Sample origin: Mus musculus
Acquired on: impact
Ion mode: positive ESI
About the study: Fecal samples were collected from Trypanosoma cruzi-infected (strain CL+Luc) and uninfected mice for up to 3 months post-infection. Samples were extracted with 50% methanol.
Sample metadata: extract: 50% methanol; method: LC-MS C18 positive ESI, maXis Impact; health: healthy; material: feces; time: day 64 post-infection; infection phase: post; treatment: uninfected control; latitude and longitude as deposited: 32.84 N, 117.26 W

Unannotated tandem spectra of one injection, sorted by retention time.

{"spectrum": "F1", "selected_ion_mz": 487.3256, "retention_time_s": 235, "mz": [86.1022, 120.0854, 132.1065, 145.0659, 156.0808, 159.0962, 166.0560, 197.1333, 199.1853, 201.1277, 215.1429, 227.1781, 238.0772, 242.1532, 243.1372, 245.1891, 263.1432, 484.3024], "abundance": [100, 27, 14, 32, 15, 14, 13, 32, 44, 16, 77, 20, 18, 13, 76, 21, 21, 11]}

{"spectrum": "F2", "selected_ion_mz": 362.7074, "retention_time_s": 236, "mz": [84.0865, 86.1027, 120.0855, 121.0896, 129.1073, 130.0699, 130.0905, 132.0855, 144.0850, 147.0963, 147.1173, 159.0966, 169.1380, 170.0629, 175.0908, 187.1479, 272.1807, 278.1570], "abundance": [9, 18, 100, 13, 16, 16, 16, 14, 10, 10, 20, 41, 11, 11, 20, 21, 16, 13]}

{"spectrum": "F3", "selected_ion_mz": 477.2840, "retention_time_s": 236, "mz": [70.0719, 86.1019, 116.0752, 120.0862, 121.0896, 136.0797, 169.1379, 185.1690, 187.1480, 188.1514, 201.1281, 213.1632, 215.1430, 217.1385, 229.1590, 233.1693, 263.1424, 264.1461], "abundance": [12, 33, 34, 60, 8, 10, 12, 21, 100, 12, 7, 9, 46, 11, 9, 11, 66, 9]}

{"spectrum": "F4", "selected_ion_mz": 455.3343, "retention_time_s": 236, "mz": [70.0713, 86.1019, 110.0762, 120.0861, 159.0966, 183.1535, 187.1486, 199.1850, 227.1792, 229.1585, 230.1615], "abundance": [12, 23, 7, 13, 8, 4, 9, 16, 6, 100, 14]}

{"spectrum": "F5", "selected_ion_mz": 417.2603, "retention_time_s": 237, "mz": [72.0874, 86.1021, 107.0541, 110.0768, 120.0861, 127.0913, 137.0644, 143.1222, 149.0638, 159.0962, 171.1178, 220.1369, 221.1398, 237.1637, 250.1475, 251.1510, 267.1737, 301.1560], "abundance": [12, 38, 33, 17, 10, 23, 82, 22, 12, 51, 10, 100, 15, 54, 86, 13, 56, 16]}

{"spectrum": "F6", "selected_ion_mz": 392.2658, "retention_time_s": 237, "mz": [86.1020, 87.1053, 120.0856, 121.0887, 159.0945, 166.0913, 180.1055, 199.1848, 233.1684, 279.1740, 377.2836], "abundance": [100, 7, 96, 8, 5, 12, 4, 32, 15, 25, 6]}

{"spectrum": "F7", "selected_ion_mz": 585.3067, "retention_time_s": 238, "mz": [116.0760, 120.0859, 122.0649, 126.0599, 138.0596, 166.0544, 167.0578, 251.1431, 295.1686, 296.1715, 541.2686], "abundance": [5, 10, 6, 4, 11, 100, 9, 5, 23, 4, 9]}

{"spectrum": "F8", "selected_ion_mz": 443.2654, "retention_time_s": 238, "mz": [86.1022, 107.0545, 120.0856, 130.1273, 136.0810, 149.0652, 173.1327, 206.1215, 207.1253, 277.1952, 278.1792, 295.2054, 296.2079], "abundance": [9, 17, 7, 26, 5, 5, 5, 100, 16, 10, 18, 37, 7]}

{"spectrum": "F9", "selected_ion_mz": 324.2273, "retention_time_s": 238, "mz": [86.1016, 91.0602, 105.0753, 107.0550, 107.0914, 109.0704, 119.0900, 121.1079, 129.0743, 131.0900, 132.1074, 133.1062, 147.1217, 149.1013, 151.0808, 151.1154, 175.1163, 193.1269], "abundance": [34, 32, 59, 11, 14, 17, 15, 11, 14, 49, 17, 100, 51, 38, 22, 13, 23, 22]}

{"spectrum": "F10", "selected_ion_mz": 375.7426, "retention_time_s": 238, "mz": [70.0715, 86.1021, 110.0756, 120.0856, 121.0894, 129.1074, 130.0704, 132.0861, 144.0868, 159.0957, 170.0637, 251.1528, 263.1428, 303.1812, 304.1838], "abundance": [8, 12, 15, 51, 6, 14, 5, 6, 4, 13, 12, 4, 14, 100, 16]}

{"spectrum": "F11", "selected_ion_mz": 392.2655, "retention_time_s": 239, "mz": [86.1021, 87.1052, 120.0857, 121.0896, 130.0719, 149.0638, 159.0923, 166.0904, 180.1055, 199.1845, 215.1405, 233.1697, 279.1751, 342.2438, 377.2836], "abundance": [100, 5, 70, 8, 4, 5, 4, 10, 5, 33, 4, 9, 15, 4, 7]}

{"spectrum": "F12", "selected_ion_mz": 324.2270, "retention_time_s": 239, "mz": [86.1026, 91.0586, 105.0754, 107.0534, 110.0732, 120.0851, 129.0745, 131.0900, 132.0870, 132.1022, 133.1063, 147.1219, 149.1008, 151.0802, 151.1171, 157.1069, 175.1161, 193.1270], "abundance": [42, 22, 56, 19, 15, 16, 14, 41, 19, 19, 100, 44, 40, 21, 20, 19, 18, 24]}

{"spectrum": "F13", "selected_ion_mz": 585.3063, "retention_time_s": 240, "mz": [86.1024, 116.0756, 120.0859, 122.0648, 126.0598, 138.0599, 166.0544, 167.0578, 199.1849, 215.1425, 229.1585, 251.1443, 295.1689, 296.1717, 323.1647, 541.2667], "abundance": [9, 5, 14, 9, 7, 12, 100, 12, 6, 5, 6, 5, 25, 5, 5, 10]}

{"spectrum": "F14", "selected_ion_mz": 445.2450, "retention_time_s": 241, "mz": [72.0871, 137.0644, 138.0677, 179.0744, 250.1474, 251.1507, 267.1740, 268.1769], "abundance": [7, 71, 7, 13, 100, 18, 70, 11]}

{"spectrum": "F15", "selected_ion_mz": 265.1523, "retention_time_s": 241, "mz": [91.0600, 97.0334, 105.0758, 117.0754, 119.0903, 123.0855, 141.0952, 147.0850, 149.0645, 149.1014, 151.0802, 159.1220, 165.0959, 167.1109, 201.1319, 203.1443, 219.1420, 247.1365], "abundance": [12, 12, 12, 11, 13, 26, 11, 15, 10, 11, 10, 12, 12, 100, 22, 11, 10, 10]}

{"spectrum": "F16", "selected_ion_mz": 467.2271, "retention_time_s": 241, "mz": [86.1019, 110.0759, 120.0858, 136.0808, 143.1235, 156.0811, 157.0846, 159.0946, 187.1479, 188.1512, 197.1355, 201.1254, 215.1423, 229.1574, 243.1362, 244.0988, 258.1143, 452.1949], "abundance": [17, 78, 24, 5, 6, 100, 5, 6, 36, 6, 5, 5, 15, 13, 5, 7, 6, 17]}

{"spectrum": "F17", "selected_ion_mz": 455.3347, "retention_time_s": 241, "mz": [70.0714, 86.1022, 110.0766, 120.0860, 183.1558, 185.1688, 187.1481, 199.1857, 200.1905, 206.1216, 211.1486, 213.1638, 227.1806, 229.1586, 230.1609, 245.1906], "abundance": [15, 43, 4, 7, 10, 17, 8, 25, 4, 6, 5, 12, 12, 100, 13, 8]}

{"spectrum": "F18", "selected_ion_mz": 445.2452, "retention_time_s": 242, "mz": [72.0872, 137.0644, 138.0679, 179.0745, 250.1477, 251.1508, 267.1738, 268.1770], "abundance": [7, 79, 7, 15, 100, 17, 63, 11]}

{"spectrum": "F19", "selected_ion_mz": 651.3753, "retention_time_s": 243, "mz": [229.1585, 261.1633, 264.1265, 282.1369, 311.1787, 339.1735, 341.1888, 359.1992, 360.2030, 369.1835, 377.2096, 387.1943, 388.1976, 405.2048, 452.2570, 482.2672, 500.2778, 597.3303], "abundance": [31, 19, 56, 39, 44, 40, 62, 100, 24, 51, 39, 75, 20, 29, 34, 39, 36, 24]}

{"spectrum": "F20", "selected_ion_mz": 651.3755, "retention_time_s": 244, "mz": [212.1321, 229.1584, 261.1635, 264.1265, 282.1371, 311.1786, 339.1733, 341.1888, 359.1994, 360.2026, 369.1837, 377.2094, 387.1944, 405.2043, 452.2568, 482.2682, 500.2776, 597.3300], "abundance": [18, 29, 18, 66, 44, 54, 40, 71, 100, 25, 46, 41, 67, 28, 32, 34, 30, 20]}

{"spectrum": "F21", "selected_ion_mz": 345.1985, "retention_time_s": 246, "mz": [273.1706, 274.1740], "abundance": [100, 11]}

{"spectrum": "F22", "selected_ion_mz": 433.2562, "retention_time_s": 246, "mz": [70.0708, 84.0864, 86.1019, 120.0855, 121.0884, 129.1069, 130.0691, 141.1075, 159.0960, 175.0910, 190.0905, 217.1009, 235.1112, 236.1144, 263.1419, 264.1461, 361.1848, 391.2375], "abundance": [12, 11, 23, 92, 13, 68, 29, 8, 16, 32, 21, 11, 95, 17, 100, 18, 11, 14]}

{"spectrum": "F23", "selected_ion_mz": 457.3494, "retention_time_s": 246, "mz": [70.0714, 72.0873, 86.1022, 120.0857, 132.1062, 143.1230, 183.1534, 185.1691, 186.1721, 199.1116, 199.1853, 213.1634, 214.1649, 227.1081, 227.1789, 229.1574, 231.1721, 245.1888], "abundance": [7, 10, 100, 16, 8, 8, 10, 93, 9, 10, 59, 56, 9, 9, 27, 19, 13, 34]}

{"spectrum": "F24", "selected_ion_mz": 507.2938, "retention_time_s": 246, "mz": [86.1016, 120.0857, 121.0887, 132.1062, 183.1172, 200.1450, 201.1273, 202.1306, 217.1009, 217.1401, 229.1219, 235.1115, 236.1169, 263.1057, 263.1436, 279.1733, 280.1781, 505.2615], "abundance": [31, 100, 9, 7, 6, 5, 32, 6, 4, 5, 29, 39, 6, 12, 10, 27, 7, 6]}

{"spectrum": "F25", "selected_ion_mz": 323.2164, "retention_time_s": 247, "mz": [103.0803, 107.0542, 107.0896, 109.1060, 110.0764, 119.0536, 120.0852, 131.0757, 132.0851, 133.1082, 136.0795, 147.0497, 148.0798, 149.0823, 160.0830, 180.1057, 195.0842, 301.1002], "abundance": [24, 11, 9, 10, 13, 9, 21, 100, 10, 10, 12, 21, 10, 14, 14, 9, 12, 10]}

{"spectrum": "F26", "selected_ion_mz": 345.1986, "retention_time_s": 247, "mz": [273.1703, 274.1738], "abundance": [100, 11]}

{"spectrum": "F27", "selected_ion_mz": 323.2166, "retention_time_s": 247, "mz": [81.0758, 85.0679, 86.1027, 103.0810, 105.0738, 107.0527, 120.0860, 131.0752, 147.0486, 148.0803, 149.0850, 160.0791, 166.0905, 170.0628, 180.1032, 190.0916, 196.0929, 258.1154], "abundance": [11, 10, 10, 18, 8, 9, 28, 100, 19, 11, 7, 14, 11, 7, 8, 8, 7, 10]}

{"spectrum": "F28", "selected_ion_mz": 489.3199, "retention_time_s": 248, "mz": [86.1019, 116.0754, 120.0854, 121.0889, 199.1851, 229.1581, 233.1683, 234.1717, 261.1630, 262.1656, 263.1426], "abundance": [28, 23, 48, 4, 4, 23, 100, 19, 48, 9, 4]}

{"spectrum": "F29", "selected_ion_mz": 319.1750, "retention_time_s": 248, "mz": [106.0704, 120.0854, 124.0809, 132.0843, 134.0640, 135.0722, 136.0793, 148.0800, 149.0841, 166.0909, 167.0941, 176.0750, 194.0855, 195.0882], "abundance": [6, 5, 5, 5, 22, 10, 7, 100, 11, 56, 5, 12, 69, 8]}

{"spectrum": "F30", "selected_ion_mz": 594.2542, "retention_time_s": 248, "mz": [120.0854, 126.0265, 188.0958, 208.0679, 227.1463, 253.1614, 263.1426, 301.1790, 317.2297, 335.2393, 336.2430, 352.1611, 353.2504, 460.2531, 461.2571, 478.2635, 479.2670, 480.2654], "abundance": [8, 17, 10, 21, 13, 8, 9, 12, 11, 75, 18, 7, 21, 61, 20, 100, 31, 8]}
